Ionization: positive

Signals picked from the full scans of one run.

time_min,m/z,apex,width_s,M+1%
14.85,497.500,1.0e1,3,-
14.86,314.280,2.6e1,4,-
14.86,550.544,2.3e1,7,-
14.86,114.014,1.3e1,3,-
14.87,101.073,3.3e1,5,-
14.87,468.462,2.0e1,9,-
14.87,624.650,1.9e1,3,-
14.87,566.560,2.3e1,5,-
14.87,304.972,1.3e1,3,-
14.88,542.203,2.4e1,10,-
14.88,588.559,2.1e1,4,-
14.88,572.521,1.7e1,9,-
14.88,137.965,1.5e1,2,-
14.89,602.569,1.9e1,3,-
14.89,100.962,1.6e1,7,-
14.89,672.635,1.3e1,4,-
14.89,511.504,1.3e1,4,-
14.89,605.582,1.1e1,3,-
14.90,182.967,5.0e1,3,-
14.90,467.270,2.8e1,4,-
14.90,620.608,1.7e1,4,-
14.90,567.568,1.7e1,7,-
14.90,244.886,1.6e1,10,-
14.90,156.993,1.5e1,16,-
14.90,569.593,1.1e1,6,-
14.91,223.991,3.8e1,6,-
14.91,534.510,2.8e1,16,-
14.91,494.473,2.8e1,9,-
14.91,508.491,2.8e1,3,-
14.91,641.128,2.2e1,12,-
14.91,540.544,2.0e1,3,-
14.91,660.642,1.5e1,11,-
14.91,579.578,1.4e1,4,-
14.91,102.128,1.2e1,6,-
14.91,182.192,1.1e1,6,-
14.92,647.431,1.7e1,4,-
14.92,607.601,1.4e1,5,-
14.92,614.566,1.3e1,4,-
14.93,466.275,3.0e1,4,-
14.93,564.554,2.8e1,11,-
14.93,522.509,2.4e1,4,-
14.93,596.608,2.2e1,3,-
14.93,286.910,1.7e1,5,-
14.93,484.492,1.6e1,8,-
14.93,569.577,1.6e1,4,-
14.93,532.499,1.5e1,2,-
14.93,185.991,1.4e1,3,-
14.93,291.616,1.3e1,3,-
14.93,767.468,1.0e1,5,-
14.93,496.488,3.1e1,7,-
14.93,664.676,1.1e1,7,-
14.94,165.992,3.2e1,8,-
14.94,606.603,2.7e1,7,-
14.94,520.494,2.7e1,11,-
14.94,618.596,2.4e1,16,-
14.94,498.501,1.8e1,7,-
14.94,547.510,1.4e1,8,-
14.94,113.513,1.1e1,5,-
14.95,536.523,3.0e1,5,-
14.95,578.575,2.6e1,7,-
14.95,101.009,2.6e1,7,-
14.95,588.540,2.4e1,3,-
14.95,563.532,2.0e1,4,-
14.95,646.646,1.8e1,3,-
14.95,542.558,1.2e1,4,-
14.95,684.164,1.1e1,4,-
14.96,522.498,3.1e1,3,-
14.96,478.449,1.9e1,9,-
14.96,381.212,1.1e1,3,-
14.97,624.654,2.5e1,5,-
14.97,593.591,1.6e1,4,-
14.97,504.457,1.5e1,5,-
14.97,583.605,1.2e1,6,-
14.98,622.633,2.4e1,5,-
14.98,244.890,1.6e1,2,-
14.98,539.553,1.1e1,7,-
14.98,537.171,1.1e1,4,-
14.98,112.572,1.0e1,6,-
14.98,634.622,2.7e1,6,-
14.98,337.170,2.7e1,3,-
14.98,622.622,2.5e1,9,-
14.98,599.444,1.0e1,4,-
14.99,580.589,2.6e1,5,-
14.99,604.593,2.5e1,6,-
14.99,568.589,2.5e1,7,-
14.99,623.633,1.6e1,8,-
14.99,304.977,1.5e1,8,-
14.99,619.608,1.1e1,6,-
14.99,578.186,1.0e1,3,-
14.99,677.692,1.0e1,4,-
15.00,302.978,3.4e1,27,-
15.00,496.482,2.5e1,7,-
15.00,642.490,2.5e1,4,-
15.00,256.917,2.0e1,4,-
15.00,650.666,1.8e1,6,-
15.00,579.580,1.5e1,4,-
15.00,628.581,1.4e1,9,-
15.00,499.518,1.2e1,3,-
15.01,632.609,2.5e1,6,-
15.01,494.474,2.4e1,4,-
